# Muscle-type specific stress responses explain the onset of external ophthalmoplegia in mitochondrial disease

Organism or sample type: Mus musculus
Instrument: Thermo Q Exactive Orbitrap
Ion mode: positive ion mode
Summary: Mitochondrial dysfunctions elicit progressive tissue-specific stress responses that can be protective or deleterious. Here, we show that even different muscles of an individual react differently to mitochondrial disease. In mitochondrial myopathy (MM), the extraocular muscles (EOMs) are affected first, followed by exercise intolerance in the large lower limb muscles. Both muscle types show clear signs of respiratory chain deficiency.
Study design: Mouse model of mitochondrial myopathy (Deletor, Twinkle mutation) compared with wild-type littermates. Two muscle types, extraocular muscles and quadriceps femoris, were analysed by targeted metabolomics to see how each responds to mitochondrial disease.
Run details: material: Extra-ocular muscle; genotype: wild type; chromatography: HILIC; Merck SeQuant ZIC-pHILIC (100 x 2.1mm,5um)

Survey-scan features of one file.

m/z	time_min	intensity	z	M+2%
273.167	12.51	1.4e5	-	-
235.080	12.51	1.4e5	-	-
402.977	12.51	1.2e5	-	-
275.939	12.51	8.0e4	-	-
59.061	12.53	1.7e6	-	-
278.063	12.53	9.3e5	1	-
206.941	12.53	6.6e5	-	-
348.965	12.53	3.0e5	-	-
130.050	12.53	2.6e5	-	-
190.954	12.53	2.2e5	-	-
432.947	12.53	2.0e5	-	-
287.087	12.53	1.9e5	-	-
266.961	12.53	1.8e5	-	-
288.943	12.53	1.7e5	-	-
350.156	12.53	1.6e5	-	-
477.008	12.53	1.6e5	-	-
556.947	12.53	1.6e5	-	-
216.066	12.53	1.4e5	-	-
234.905	12.53	1.2e5	-	-
662.911	12.53	1.1e5	-	-
544.822	12.53	9.8e4	-	-
446.941	12.53	9.5e4	-	-
152.071	12.53	9.4e4	-	-
166.144	12.53	8.5e4	-	-
349.062	12.55	1.7e6	1	-
59.061	12.55	1.6e6	-	-
326.983	12.55	1.5e6	1	-
371.044	12.55	1.2e6	1	-
148.060	12.55	9.3e5	-	-
261.037	12.55	8.4e5	1	-
393.026	12.55	6.4e5	-	-
472.965	12.55	5.2e5	1	-
243.026	12.55	4.1e5	-	-
225.016	12.55	4.1e5	-	-
228.922	12.55	3.8e5	-	-
388.983	12.55	2.9e5	-	-
415.008	12.55	2.9e5	-	-
494.947	12.55	2.7e5	-	-
410.965	12.55	2.4e5	-	-
346.027	12.55	2.4e5	-	-
263.087	12.55	2.1e5	-	-
424.959	12.55	2.0e5	-	-
455.026	12.55	1.4e5	-	-
578.929	12.55	1.4e5	-	-
689.209	12.55	1.4e5	-	-
258.933	12.55	1.2e5	-	-
640.929	12.55	1.2e5	-	-
292.876	12.55	1.1e5	-	-
207.005	12.55	1.1e5	-	-
310.925	12.55	1.0e5	-	-
644.971	12.55	9.9e4	-	-
498.988	12.55	9.8e4	-	-
143.118	12.55	9.1e4	-	-
297.922	12.57	2.3e5	-	-
215.125	12.57	2.2e5	-	-
128.961	12.57	2.0e5	-	-
173.078	12.57	1.3e5	-	-
156.985	12.57	8.3e4	-	-
328.151	12.59	3.9e5	-	-
127.039	12.59	1.6e5	-	-
120.972	12.59	1.2e5	-	-
560.989	12.59	1.2e5	-	-
358.918	12.61	1.2e6	-	-
694.847	12.61	4.3e5	-	-
234.930	12.61	1.3e5	-	-
668.823	12.61	1.2e5	-	-
667.082	12.61	1.2e5	-	-
105.042	12.63	1.8e6	1	-
464.883	12.63	1.5e6	1	-
128.958	12.63	8.4e5	-	-
610.865	12.63	7.4e5	-	-
442.901	12.63	6.6e5	-	-
632.847	12.63	5.1e5	-	-
209.973	12.63	2.5e5	-	-
778.828	12.63	1.7e5	-	-
298.922	12.63	1.3e5	-	-
128.965	12.63	1.1e5	-	-
274.926	12.63	1.1e5	-	-
65.013	12.63	1.1e5	-	-
800.810	12.63	9.3e4	-	-
684.254	12.63	8.7e4	-	-
676.810	12.63	8.3e4	-	-
380.874	12.65	1.9e6	-	-
548.865	12.65	1.2e6	1	6
358.892	12.65	6.2e5	-	-
104.008	12.65	4.8e5	-	-
716.829	12.65	2.6e5	-	-
176.164	12.65	1.7e5	-	-
398.885	12.65	1.1e5	-	-
205.118	12.65	1.1e5	-	-
252.916	12.65	9.6e4	-	-
249.082	12.65	8.2e4	-	-
526.883	12.67	2.0e6	1	5
402.882	12.67	1.9e6	1	-
59.061	12.67	1.8e6	-	-
208.938	12.67	1.1e6	-	-
486.865	12.67	1.0e6	-	-
424.864	12.67	7.5e5	-	-
446.846	12.67	7.2e5	-	-
570.847	12.67	4.1e5	-	-
613.159	12.67	4.0e5	1	-
186.944	12.67	2.7e5	-	-
314.903	12.67	2.3e5	-	-
654.828	12.67	2.0e5	-	-
635.141	12.67	1.9e5	1	-
657.122	12.67	1.8e5	-	-
592.828	12.67	1.4e5	-	-
84.963	12.67	1.2e5	-	-
679.103	12.67	1.1e5	-	-
690.805	12.67	1.0e5	-	-
142.123	12.67	8.1e4	-	-
268.893	12.69	3.4e5	-	-
508.846	12.69	2.4e5	-	-
217.107	12.69	1.8e5	-	-
128.957	12.71	5.4e5	-	-
170.950	12.71	2.3e5	-	-
128.915	12.71	1.7e5	-	-
308.886	12.71	1.6e5	-	-
381.904	12.71	1.5e5	-	-
552.810	12.71	1.4e5	-	-
274.895	12.71	1.3e5	-	-
382.904	12.71	1.1e5	-	-
128.949	12.73	9.0e5	-	-
150.091	12.73	8.4e5	-	-
162.929	12.73	2.6e5	-	-
486.838	12.73	2.2e5	-	-
169.980	12.73	2.1e5	-	-
128.992	12.73	2.0e5	-	-
226.936	12.73	1.7e5	-	-
307.083	12.73	1.5e5	-	-
530.828	12.73	1.1e5	-	-
359.922	12.73	8.2e4	-	-
342.886	12.75	1.3e5	-	-
374.857	12.75	1.1e5	-	-
358.880	12.75	1.1e5	-	-
243.144	12.75	8.8e4	-	-
59.061	12.77	1.9e6	-	-
363.120	12.77	9.7e4	-	-
61.040	12.79	4.3e5	-	-
128.914	12.79	1.7e5	-	-
128.963	12.79	1.3e5	-	-
202.922	12.81	3.9e5	-	-
118.082	12.81	1.4e5	-	-
136.950	12.81	1.0e5	-	-
242.642	12.83	4.0e5	-	-
292.908	12.83	1.7e5	-	-
118.090	12.85	1.4e5	-	-
128.993	12.87	1.6e5	-	-
203.956	12.88	1.7e5	-	-
59.061	12.92	1.8e6	-	-
129.957	12.92	8.2e5	-	-
62.984	12.92	1.1e5	-	-
62.984	12.94	8.2e4	-	-
128.950	12.96	7.4e5	-	-
118.083	12.96	1.8e5	-	-
62.983	12.96	1.7e5	-	-
118.091	12.96	1.5e5	-	-
212.118	12.96	8.7e4	-	-
58.065	12.98	2.3e5	-	-
137.984	12.98	2.1e5	-	-
96.957	12.98	1.0e5	-	-
396.848	13.02	1.4e5	-	-
418.856	13.04	1.2e5	-	-
356.856	13.06	3.5e5	-	-
480.857	13.06	9.1e4	-	-
290.884	13.08	1.1e6	1	8
61.040	13.08	4.5e5	-	-
144.982	13.08	3.2e5	-	-
396.874	13.08	1.5e5	-	-
161.128	13.08	1.0e5	-	-
114.066	13.10	2.0e6	-	-
334.874	13.10	2.9e5	-	-
338.030	13.10	2.2e5	-	-
360.012	13.10	1.2e5	-	-
197.154	13.10	1.0e5	-	-
128.950	13.12	1.9e5	-	-
542.857	13.12	1.3e5	-	-
252.890	13.12	1.2e5	-	-
250.892	13.14	1.4e6	-	-
242.878	13.14	2.1e5	-	-
224.912	13.14	1.4e5	-	-
564.838	13.14	8.7e4	-	-
312.892	13.16	3.9e5	-	-
268.902	13.16	2.7e5	-	-
228.910	13.16	2.6e5	-	-
202.886	13.18	1.7e5	-	-
220.896	13.20	2.4e5	-	-
270.885	13.20	1.7e5	-	-
310.877	13.20	9.8e4	-	-
282.871	13.20	9.6e4	-	-
260.197	13.22	2.2e5	-	-
164.921	13.24	9.3e5	-	-
180.904	13.24	5.3e5	-	-
204.913	13.24	2.7e5	-	-
183.965	13.24	2.1e5	-	-
186.918	13.24	1.9e5	-	-
326.851	13.24	1.5e5	-	-
142.939	13.26	7.5e5	-	-
220.887	13.26	3.4e5	-	-
286.859	13.26	2.4e5	-	-
205.155	13.26	1.6e5	-	-
180.894	13.28	6.0e5	-	-
158.913	13.28	3.6e5	-	-
302.833	13.28	1.7e5	-	-
342.825	13.28	9.7e4	-	-
84.911	13.30	1.5e5	-	-
290.910	13.30	1.1e5	-	-
146.932	13.30	9.4e4	-	-
144.933	13.30	8.7e4	-	-
196.868	13.32	4.0e5	-	-
236.861	13.32	1.8e5	-	-
372.830	13.32	1.5e5	-	-
174.886	13.32	1.1e5	-	-
218.896	13.32	1.0e5	-	-
318.807	13.32	8.4e4	-	-
146.926	13.34	8.0e5	-	-
328.866	13.34	2.5e5	-	-
212.842	13.34	1.5e5	-	-
412.848	13.34	9.2e4	-	-
284.197	13.34	8.0e4	-	-
306.858	13.36	4.6e5	-	-
258.852	13.36	1.1e5	-	-
266.866	13.38	1.0e6	1	13
350.848	13.38	1.6e5	-	-
218.860	13.38	1.6e5	-	-
388.803	13.38	1.2e5	-	-
284.876	13.38	1.0e5	-	-
308.856	13.38	8.6e4	-	-
300.841	13.38	8.4e4	-	-
158.922	13.40	4.3e5	-	-
366.822	13.40	1.3e5	-	-
236.870	13.42	1.4e5	-	-
428.822	13.42	1.2e5	-	-
200.894	13.44	2.0e6	-	-
464.081	13.44	1.7e5	-	-
178.903	13.44	1.1e5	-	-
122.945	13.46	6.8e5	-	-
196.878	13.46	5.3e5	-	-
80.954	13.46	5.1e5	-	-
322.832	13.46	4.7e5	-	-
138.919	13.46	4.4e5	-	-
202.892	13.46	2.8e5	-	-
324.830	13.46	1.1e5	-	-
306.884	13.48	1.2e5	-	-
406.840	13.48	8.4e4	-	-
282.840	13.50	1.6e6	1	23
344.840	13.50	3.7e5	-	-
118.083	13.50	1.2e5	-	-
274.826	13.50	1.1e5	-	-
590.779	13.50	9.2e4	-	-
404.777	13.50	9.2e4	-	-
96.928	13.51	1.9e6	-	-
244.884	13.51	2.7e5	-	-
79.990	13.53	9.7e5	-	-
82.053	13.53	6.1e5	-	-
94.926	13.53	9.2e4	-	-
382.796	13.57	2.5e5	-	-
74.095	13.57	2.3e5	-	-
420.751	13.57	1.2e5	-	-
346.838	13.57	9.1e4	-	-
160.892	13.57	8.5e4	-	-
300.850	13.57	8.0e4	-	-
252.844	13.57	8.0e4	-	-
338.806	13.59	6.0e5	-	-
234.834	13.59	2.5e5	-	-
606.753	13.59	1.7e5	-	-
234.870	13.59	1.4e5	-	-
198.876	13.59	9.1e4	-	-
114.066	13.61	2.1e6	-	-
64.016	13.61	1.7e6	-	-
174.896	13.61	7.6e5	-	-
75.100	13.61	5.4e5	-	-
72.081	13.61	5.1e5	-	-
132.077	13.61	4.4e5	-	-
58.065	13.61	2.5e5	-	-
164.898	13.61	1.8e5	-	-
218.891	13.61	1.3e5	-	-
608.750	13.61	8.1e4	-	-
79.990	13.63	1.5e6	-	-
104.071	13.63	1.3e6	-	-
176.872	13.63	7.7e5	-	-
88.076	13.63	7.0e5	-	-
69.045	13.63	4.3e5	-	-
176.867	13.63	3.8e5	-	-
81.988	13.63	1.4e5	-	-
137.980	13.63	1.4e5	-	-
176.894	13.63	1.3e5	-	-
316.814	13.63	1.2e5	-	-
506.796	13.63	1.1e5	-	-
152.920	13.65	1.1e5	-	-
260.858	13.67	1.3e6	-	-
138.919	13.67	1.2e6	-	-
148.097	13.67	4.5e5	-	-
324.856	13.67	1.0e5	-	-
644.707	13.67	9.9e4	-	-
76.076	13.67	9.9e4	-	-
446.794	13.67	9.4e4	-	-
300.811	13.69	1.0e6	-	-
398.770	13.69	4.2e5	-	-
622.726	13.69	3.3e5	-	-
262.856	13.69	2.6e5	-	-
422.814	13.69	2.6e5	-	-
444.796	13.69	2.6e5	-	-
302.810	13.69	1.4e5	-	-
290.800	13.69	1.4e5	-	-
662.680	13.69	8.8e4	-	-
360.814	13.71	8.7e5	-	-
460.770	13.71	5.3e5	-	-
362.811	13.71	3.0e5	-	-
176.863	13.71	1.5e5	-	-
114.066	13.73	1.8e6	-	-
218.866	13.73	7.8e5	-	-
522.771	13.73	3.0e5	-	-
340.804	13.73	2.1e5	-	-
98.926	13.73	1.6e5	-	-
436.725	13.73	1.5e5	-	-
498.725	13.73	1.1e5	-	-
544.752	13.73	9.5e4	-	-
380.784	13.73	9.1e4	-	-
277.835	13.73	9.0e4	-	-
268.946	13.73	8.4e4	-	-
277.095	13.75	2.3e5	-	-
140.918	13.75	2.1e5	-	-
160.908	13.75	1.8e5	-	-
424.812	13.75	9.4e4	-	-
251.054	13.75	8.9e4	-	-
722.681	13.75	8.3e4	-	-
59.061	13.77	1.7e6	1	-
180.871	13.77	1.2e6	-	-
212.852	13.77	1.1e6	-	-
250.808	13.77	4.3e5	-	-
238.876	13.77	3.3e5	-	-
250.843	13.77	3.1e5	-	-
156.042	13.77	2.2e5	-	-
176.165	13.77	2.2e5	-	-
214.850	13.77	2.1e5	-	-
203.223	13.77	2.1e5	-	-
624.725	13.77	1.5e5	-	-
236.863	13.77	9.9e4	-	-
112.931	13.77	8.5e4	-	-
354.780	13.79	8.9e5	-	-
278.830	13.79	8.8e5	-	-
234.840	13.79	8.7e5	-	-
438.788	13.79	5.2e5	-	-
176.868	13.79	5.0e5	-	-
414.744	13.79	4.3e5	-	-
322.858	13.79	4.1e5	-	-
356.778	13.79	2.8e5	-	-
318.783	13.79	2.3e5	-	-
400.768	13.79	1.4e5	-	-
118.082	13.79	1.2e5	-	-
578.698	13.79	1.1e5	-	-
236.838	13.79	1.0e5	-	-
299.817	13.79	9.6e4	-	-
538.744	13.81	3.9e5	-	-
176.885	13.81	2.9e5	-	-
440.786	13.81	2.1e5	-	-
560.726	13.81	1.8e5	-	-
540.743	13.81	1.8e5	-	-
243.981	13.81	1.6e5	-	-
280.828	13.81	1.1e5	-	-
524.769	13.81	1.1e5	-	-
94.934	13.81	9.8e4	-	-
176.814	13.81	9.2e4	-	-
676.655	13.81	9.2e4	-	-
480.740	13.81	8.5e4	-	-
376.788	13.83	1.4e6	-	-
138.919	13.83	1.3e6	-	-
338.832	13.83	1.1e6	1	30
370.754	13.83	7.2e5	-	-
462.768	13.83	2.4e5	-	-
160.908	13.83	1.4e5	-	-
180.877	13.83	1.3e5	-	-
252.806	13.83	1.1e5	-	-
176.812	13.83	9.1e4	-	-
562.724	13.83	9.0e4	-	-
83.060	13.85	1.7e6	-	-
378.786	13.85	5.0e5	-	-
416.742	13.85	1.8e5	-	-
232.040	13.85	1.1e5	-	-
514.700	13.85	1.0e5	-	-
638.700	13.87	3.1e5	-	-
194.877	13.87	3.1e5	-	-
372.752	13.87	3.0e5	-	-
175.144	13.87	2.4e5	-	-
640.699	13.87	1.7e5	-	-
306.774	13.87	1.7e5	-	-
660.682	13.87	1.4e5	-	-
178.865	13.87	1.1e5	-	-
312.808	13.87	1.0e5	-	-
118.092	13.87	9.1e4	-	-
157.134	13.87	8.4e4	-	-
250.051	13.89	9.3e5	-	-
476.744	13.89	6.7e5	1	48
176.869	13.89	5.6e5	-	-
452.699	13.89	1.2e5	-	-
576.700	13.91	1.9e5	-	-
332.789	13.91	1.4e5	-	-
59.061	13.95	1.5e6	-	-
301.152	13.95	1.5e5	-	-
